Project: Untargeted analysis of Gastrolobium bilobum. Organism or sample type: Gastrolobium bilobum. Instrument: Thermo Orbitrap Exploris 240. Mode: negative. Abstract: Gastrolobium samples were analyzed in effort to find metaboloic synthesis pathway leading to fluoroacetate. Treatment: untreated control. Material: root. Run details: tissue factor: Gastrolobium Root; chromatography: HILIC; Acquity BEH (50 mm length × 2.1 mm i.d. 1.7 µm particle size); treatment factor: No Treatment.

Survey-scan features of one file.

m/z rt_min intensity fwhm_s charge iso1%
389.1304 2.23 1.8e5 1 - -
129.9758 2.23 1.3e5 4 - -
343.1245 2.23 7.9e4 1 - -
240.0807 2.23 6.5e4 5 - -
293.0371 2.23 4.8e4 3 - -
68.9960 2.23 1.6e5 2 - -
379.1012 2.23 9.9e4 1 - -
170.8708 2.23 6.6e4 2 - -
180.8997 2.23 6.5e4 4 - -
146.9660 2.23 4.4e5 4 - -
182.9994 2.23 1.2e5 1 - -
229.0093 2.23 8.5e4 5 - -
260.9164 2.23 4.6e4 2 - -
96.9695 2.24 3.5e5 1 - -
229.0119 2.24 7.7e4 1 - -
96.0203 2.24 6.1e4 1 - -
323.0283 2.24 4.4e4 1 - -
254.9266 2.24 4.9e4 2 - -
248.9219 2.24 2.1e5 2 - -
335.0597 2.24 1.9e5 1 - -
403.0473 2.24 7.0e4 1 - -
366.9972 2.24 6.5e4 1 - -
221.9028 2.24 5.2e4 1 - -
381.0652 2.24 1.0e5 1 - -
233.9299 2.25 5.4e5 2 1 7
239.0562 2.25 3.8e5 2 1 16
147.0299 2.25 3.0e5 2 - -
401.0938 2.25 2.8e5 1 - -
330.0679 2.25 2.7e5 1 - -
188.9415 2.25 2.4e5 2 1 21
387.0314 2.25 1.7e5 1 - -
185.9474 2.25 1.2e5 2 - -
186.9341 2.25 1.2e5 2 - -
535.1511 2.25 1.1e5 1 - -
203.9368 2.25 1.0e5 2 - -
175.9418 2.25 9.4e4 2 - -
267.9528 2.25 9.4e4 2 - -
485.0078 2.25 8.2e4 1 - -
455.0180 2.25 5.9e4 1 - -
463.0262 2.25 5.9e4 1 - -
57.9833 2.25 4.4e4 1 - -
223.0612 2.25 4.3e5 2 1 16
390.8706 2.25 4.3e5 2 - -
227.9368 2.25 2.8e5 1 - -
273.9422 2.25 2.8e5 2 - -
346.9784 2.25 1.8e5 8 - -
361.9947 2.25 1.4e5 1 - -
115.0037 2.25 1.3e5 2 - -
408.8806 2.25 9.0e4 1 - -
227.0575 2.25 7.8e4 2 - -
305.8851 2.25 7.8e4 2 - -
249.9423 2.25 1.6e5 2 - -
157.9313 2.25 1.0e5 2 - -
143.9520 2.25 8.3e4 2 - -
316.8534 2.25 7.3e4 1 - -
159.8868 2.25 5.9e4 6 - -
141.9364 2.25 5.9e4 1 - -
264.8820 2.25 8.5e4 2 - -
189.9403 2.25 7.3e4 2 - -
198.9180 2.25 5.2e4 2 - -
193.0354 2.25 5.1e4 2 - -
164.9570 2.26 1.8e5 2 - -
230.9127 2.26 1.6e5 2 - -
284.9161 2.26 1.2e5 1 - -
276.0724 2.26 9.9e4 1 - -
388.8761 2.26 6.0e4 2 - -
252.9733 2.26 5.7e4 2 - -
173.0091 2.26 6.9e4 1 - -
134.0176 2.26 3.5e5 2 - -
216.9285 2.26 2.7e5 2 - -
362.8753 2.26 2.7e5 2 1 23
336.8876 2.26 1.3e5 1 - -
218.9653 2.26 1.3e5 2 - -
391.8712 2.26 1.1e5 2 - -
434.8639 2.26 1.1e5 1 - -
138.8602 2.26 9.6e4 4 - -
242.9001 2.26 6.5e4 1 - -
210.9625 2.26 5.5e5 1 - -
136.8631 2.26 4.2e5 6 - -
317.0102 2.26 3.2e5 2 - -
159.9653 2.26 1.4e5 1 - -
337.0543 2.26 9.4e4 1 - -
466.8019 2.26 5.6e4 1 - -
314.9054 2.26 4.6e5 4 - -
168.9813 2.26 4.2e5 2 - -
260.9593 2.26 3.3e5 1 - -
263.0174 2.26 1.3e5 1 - -
196.9760 2.26 1.2e5 1 - -
288.9966 2.26 1.0e5 4 - -
532.8406 2.26 9.8e4 1 - -
564.7780 2.26 7.3e4 1 - -
254.9133 2.26 7.0e4 4 - -
510.8593 2.27 2.2e5 3 - -
155.8742 2.27 9.9e4 4 - -
544.7974 2.27 5.1e4 1 - -
196.8947 2.27 3.4e5 4 - -
293.9280 2.27 9.9e4 1 - -
488.8773 2.27 4.5e5 2 - -
294.9276 2.27 3.1e5 2 - -
78.9590 2.27 2.8e5 1 - -
98.9738 2.27 1.1e5 2 - -
392.9048 2.27 8.2e4 2 - -
512.8225 2.27 7.9e4 1 - -
197.8950 2.27 5.7e4 1 - -
82.0285 2.27 4.4e4 2 - -
90.9999 2.28 3.3e5 2 - -
178.9401 2.28 8.8e4 2 - -
227.0542 2.28 8.7e4 3 - -
132.0303 2.28 1.9e5 3 - -
586.8544 2.28 1.5e5 2 - -
608.8357 2.28 8.2e4 3 - -
196.9507 2.28 3.3e5 2 - -
192.8406 2.28 4.5e4 7 - -
158.9254 2.29 1.0e5 2 - -
96.0203 2.29 6.5e4 2 - -
230.0066 2.29 6.0e4 4 - -
157.8718 2.29 4.8e4 4 - -
412.8824 2.29 5.8e5 4 - -
226.8013 2.29 8.4e4 5 - -
289.8691 2.29 1.8e5 2 - -
234.7616 2.29 1.5e5 1 - -
230.7663 2.29 1.1e5 2 - -
236.7588 2.29 7.4e4 2 - -
635.7960 2.29 4.8e4 1 - -
328.9683 2.29 9.9e4 1 - -
542.7965 2.29 8.8e4 4 - -
146.0347 2.29 6.0e4 5 - -
630.8182 2.29 4.8e4 2 - -
335.8747 2.30 3.0e5 2 - -
232.7639 2.30 1.7e5 2 - -
387.8461 2.30 1.5e5 3 - -
224.8035 2.30 1.2e5 6 - -
68.9955 2.30 8.5e4 2 - -
178.8153 2.30 5.4e4 2 - -
662.7554 2.30 5.3e4 1 - -
193.9079 2.30 5.2e4 2 - -
200.9863 2.30 9.4e4 4 - -
173.0091 2.30 6.3e4 4 - -
544.7974 2.30 5.6e4 2 - -
235.9030 2.30 5.5e4 1 - -
326.9889 2.30 5.4e4 1 - -
243.8637 2.30 8.8e4 2 - -
444.8195 2.30 1.8e5 3 - -
207.0146 2.30 1.3e5 3 - -
434.8642 2.30 9.3e4 2 - -
260.9593 2.31 4.4e5 2 - -
460.9468 2.31 1.1e5 3 - -
348.8432 2.31 8.4e4 3 - -
245.0069 2.31 4.4e4 2 - -
336.8754 2.31 4.4e4 1 - -
210.9625 2.31 5.6e5 2 - -
238.8977 2.31 1.1e5 2 - -
293.0279 2.31 9.0e4 2 - -
466.8016 2.31 6.2e4 4 - -
289.0328 2.31 4.4e4 1 - -
317.0102 2.31 4.1e5 2 - -
159.9653 2.31 1.5e5 3 - -
346.8427 2.31 1.3e5 3 - -
564.7786 2.31 8.3e4 2 - -
446.8201 2.31 8.1e4 2 - -
283.9031 2.31 1.2e5 2 - -
267.9529 2.31 9.2e4 3 - -
496.9910 2.31 6.9e4 1 - -
209.0304 2.31 5.2e4 1 - -
165.0405 2.32 2.3e5 3 - -
337.0329 2.32 9.3e4 2 - -
305.8851 2.32 6.5e4 2 - -
388.8757 2.32 4.5e4 2 - -
195.0510 2.32 3.1e5 3 - -
227.9368 2.32 2.0e5 2 - -
68.9959 2.32 1.5e5 2 - -
111.0087 2.32 6.0e4 2 - -
136.8631 2.32 5.5e5 4 - -
390.8704 2.32 3.5e5 3 - -
249.9423 2.32 1.5e5 2 - -
135.0299 2.32 9.7e4 2 - -
246.9878 2.32 7.6e4 4 - -
143.9520 2.32 7.6e4 3 - -
360.8809 2.32 6.6e4 3 - -
368.8245 2.32 6.0e4 3 - -
129.0193 2.32 6.0e4 3 - -
163.0248 2.32 5.1e4 3 - -
147.0299 2.32 2.6e5 3 - -
273.9422 2.32 1.8e5 2 - -
230.9126 2.32 1.6e5 2 - -
185.9474 2.32 1.0e5 2 - -
203.9368 2.32 7.2e4 2 - -
157.9313 2.32 6.6e4 4 - -
300.0492 2.32 6.4e4 2 - -
189.9403 2.32 6.4e4 2 - -
233.9298 2.33 4.2e5 2 - -
223.0612 2.33 3.7e5 3 1 12
188.9415 2.33 2.0e5 2 - -
347.0255 2.33 7.6e4 1 - -
228.0642 2.33 5.6e4 4 - -
398.0258 2.33 5.6e4 1 - -
408.8808 2.33 5.5e4 1 - -
189.9458 2.33 5.1e4 2 - -
61.9895 2.33 4.8e4 1 - -
175.0612 2.33 4.4e4 2 - -
362.8754 2.33 5.1e5 3 1 40
239.0561 2.33 3.2e5 3 1 19
161.0456 2.33 4.8e4 12 - -
79.0176 2.33 4.6e4 2 - -
118.9925 2.33 2.1e5 3 - -
179.0561 2.33 1.3e5 3 - -
336.8875 2.33 1.1e5 3 - -
299.9191 2.33 1.1e5 3 - -
391.8710 2.33 9.3e4 2 - -
175.9418 2.33 7.2e4 3 - -
198.9178 2.33 5.8e4 3 - -
209.0666 2.33 5.2e4 1 - -
203.0197 2.33 2.6e5 1 - -
294.8713 2.33 1.3e5 4 - -
248.9219 2.33 1.1e5 2 - -
227.0590 2.33 9.0e4 3 - -
186.9341 2.33 8.1e4 3 - -
284.9158 2.33 8.1e4 1 - -
316.8533 2.33 6.7e4 3 - -
344.9791 2.33 6.4e4 8 - -
297.9849 2.33 6.4e4 11 - -
220.9623 2.34 9.1e4 5 - -
194.9887 2.34 4.8e4 2 - -
115.0037 2.34 1.1e5 3 - -
68.0016 2.34 1.1e5 1 - -
332.8693 2.34 4.8e4 1 - -
173.1044 2.34 5.9e4 1 - -
113.9889 2.35 1.3e5 5 - -
118.9926 2.35 2.6e5 9 - -
227.0544 2.35 7.7e4 4 - -
264.8819 2.35 7.3e4 2 - -
240.0806 2.35 5.5e4 3 - -
266.8823 2.35 9.1e4 4 - -
182.9727 2.35 5.2e4 1 - -
296.8717 2.36 1.0e5 4 - -
91.0000 2.36 4.3e5 3 - -
91.0001 2.36 3.4e5 3 - -
318.8536 2.36 7.2e4 3 - -
414.8123 2.36 5.1e4 2 - -
200.8903 2.36 8.7e4 4 - -
132.9351 2.36 4.6e4 2 - -
148.9390 2.36 2.2e5 2 - -
102.9336 2.36 1.7e5 1 - -
198.8948 2.36 1.6e5 4 - -
104.9290 2.36 8.3e4 1 - -
209.9189 2.36 6.0e4 2 - -
490.7850 2.36 5.1e4 1 - -
340.8597 2.37 3.1e5 1 - -
342.8549 2.37 2.5e5 1 - -
235.9261 2.37 1.2e5 1 - -
91.0095 2.37 1.1e5 1 - -
346.8253 2.37 9.3e4 2 - -
241.0118 2.37 8.5e4 1 - -
344.8513 2.37 8.4e4 1 - -
260.9163 2.37 8.3e4 4 - -
348.8207 2.37 6.0e4 2 - -
150.9164 2.37 5.3e4 1 - -
80.0016 2.37 5.0e4 5 - -
259.0224 2.37 4.9e4 1 - -
410.8424 2.37 4.5e4 2 - -
148.9188 2.37 3.2e5 2 - -
150.9345 2.37 1.1e5 1 - -
130.9397 2.37 9.3e4 1 - -
196.9218 2.37 8.8e4 1 - -
488.7886 2.37 6.3e4 1 - -
311.1687 2.37 6.1e4 2 - -
262.9117 2.37 4.9e4 3 - -
325.1845 2.37 4.5e4 2 - -
338.8591 2.37 1.4e5 2 - -
408.8461 2.37 5.0e4 2 - -
268.8776 2.38 4.9e4 4 - -
100.9049 2.38 6.3e4 2 - -
406.8465 2.38 4.8e4 1 - -
344.8251 2.38 7.5e4 2 - -
193.9268 2.38 4.9e4 1 - -
191.0198 2.39 1.8e5 4 - -
161.8846 2.39 9.3e4 9 - -
68.9960 2.39 1.4e5 4 - -
182.9736 2.39 5.4e4 3 - -
159.8868 2.39 1.3e5 7 - -
212.8817 2.39 6.6e4 6 - -
195.0511 2.40 1.5e5 4 - -
216.9285 2.40 9.2e4 4 - -
259.0224 2.40 2.5e5 1 - -
317.0101 2.40 5.6e4 2 - -
198.9177 2.40 4.6e4 1 - -
294.8713 2.40 9.5e4 4 - -
314.9054 2.40 5.4e4 4 - -
68.9960 2.41 1.9e5 6 - -
224.8034 2.41 9.5e4 6 - -
240.8709 2.41 5.2e4 6 - -
138.8601 2.42 1.1e5 6 - -
163.9858 2.42 5.0e4 11 - -
284.9160 2.42 5.4e4 4 - -
157.8719 2.42 5.1e4 7 - -
410.8123 2.43 6.9e4 4 - -
228.9825 2.43 6.4e4 5 - -
93.0079 2.43 5.0e5 8 - -
196.8943 2.43 1.8e5 6 - -
232.7639 2.43 1.0e5 5 - -
234.7614 2.43 8.0e4 5 - -
96.9696 2.44 4.3e5 4 - -
182.9969 2.44 1.3e5 7 - -
232.9446 2.44 6.8e4 5 - -
310.8874 2.44 5.2e4 5 - -
242.8999 2.44 7.1e4 6 - -
155.8742 2.44 7.9e4 6 - -
316.8533 2.44 6.1e4 5 - -
129.9758 2.44 4.6e4 5 - -
182.9778 2.45 2.0e5 11 - -
100.9043 2.45 7.0e4 2 - -
264.8819 2.45 1.1e5 5 - -
228.9824 2.45 7.2e4 3 - -
168.9894 2.45 8.9e4 7 - -
326.9034 2.45 8.7e4 4 - -
183.0026 2.45 6.7e4 5 - -
108.9356 2.45 5.8e4 8 - -
194.9887 2.45 4.7e4 7 - -
394.8906 2.45 4.5e4 3 - -
242.9435 2.45 4.4e4 3 - -
189.9315 2.45 1.2e5 4 - -
342.8248 2.45 7.3e4 3 - -
210.8841 2.46 8.2e4 7 - -
146.9659 2.46 2.4e5 4 - -
229.0090 2.46 7.6e4 12 - -
191.9321 2.46 7.0e4 3 - -
320.8866 2.46 6.2e4 3 - -
128.9595 2.46 4.9e4 7 - -
182.9993 2.46 1.7e5 11 - -
145.9418 2.46 5.0e4 4 - -
228.9791 2.47 8.9e4 9 - -
197.9631 2.47 8.5e4 2 - -
182.9741 2.47 6.7e4 1 - -
366.9846 2.47 5.7e4 6 - -
258.9159 2.47 1.7e5 4 - -
386.8411 2.47 9.4e4 3 - -
80.0016 2.47 5.6e4 2 - -
404.8463 2.47 5.4e4 4 - -
144.8945 2.47 5.3e4 5 - -
472.8338 2.47 4.7e4 4 - -
100.9051 2.47 7.1e4 2 - -
98.9068 2.47 1.8e5 4 - -
128.8781 2.47 4.5e4 1 - -
182.8967 2.48 1.9e5 1 - -
210.9500 2.48 8.3e4 1 - -
138.9069 2.48 8.3e4 1 - -
310.8752 2.48 6.9e4 1 - -
440.8835 2.48 4.4e4 1 - -
336.8587 2.48 3.3e5 2 1 10
207.9187 2.48 2.9e5 1 - -
226.9660 2.48 1.7e5 1 - -
354.8912 2.48 1.1e5 1 - -
142.8967 2.48 8.6e4 2 - -
163.9288 2.48 8.5e4 1 - -
224.9087 2.48 7.8e4 1 - -
189.8581 2.48 6.4e4 2 - -
144.9434 2.48 6.0e4 4 - -
184.8899 2.48 6.0e4 1 - -
180.8996 2.48 5.1e5 1 - -
294.8802 2.48 2.6e5 1 1 17
130.9836 2.48 1.6e5 1 - -
289.9491 2.48 1.6e5 1 - -
418.8894 2.48 1.1e5 1 - -
285.9085 2.48 1.1e5 1 - -
190.8884 2.48 8.8e4 1 - -
386.9394 2.48 8.5e4 1 - -
162.8934 2.48 7.9e4 1 - -
340.9464 2.48 7.5e4 1 - -
187.8888 2.48 7.3e4 2 - -
126.8810 2.48 7.0e4 1 - -
175.9688 2.48 6.2e4 1 - -
303.9121 2.48 6.1e4 1 - -
188.8877 2.48 5.3e4 1 - -
334.8633 2.48 5.0e4 1 - -
153.8999 2.48 4.5e4 1 - -
197.8897 2.48 3.0e5 1 - -
235.9260 2.48 2.8e5 1 - -
170.8708 2.48 2.6e5 1 - -
172.8678 2.48 2.0e5 1 - -
136.9098 2.48 1.7e5 1 - -
321.8989 2.48 1.5e5 1 - -
199.8869 2.48 9.9e4 1 - -
326.8300 2.48 9.6e4 1 - -
225.8974 2.48 7.2e4 1 - -
372.8962 2.48 6.3e4 1 - -
239.9031 2.48 5.4e4 1 - -
311.1686 2.48 4.7e4 2 - -
162.8392 2.49 6.5e4 1 - -
206.9727 2.49 5.2e4 2 - -
187.8610 2.49 1.0e5 2 - -
160.8420 2.49 8.0e4 1 - -
214.8796 2.49 4.6e4 3 - -
218.9653 2.49 2.6e5 1 - -
262.9025 2.49 8.3e4 2 - -
233.9299 2.49 7.5e4 1 - -
210.9404 2.50 1.3e5 1 - -
316.8611 2.50 6.4e4 1 - -
176.9168 2.50 4.8e5 1 - -
196.8848 2.50 2.7e5 2 - -
98.9643 2.50 1.7e5 1 - -
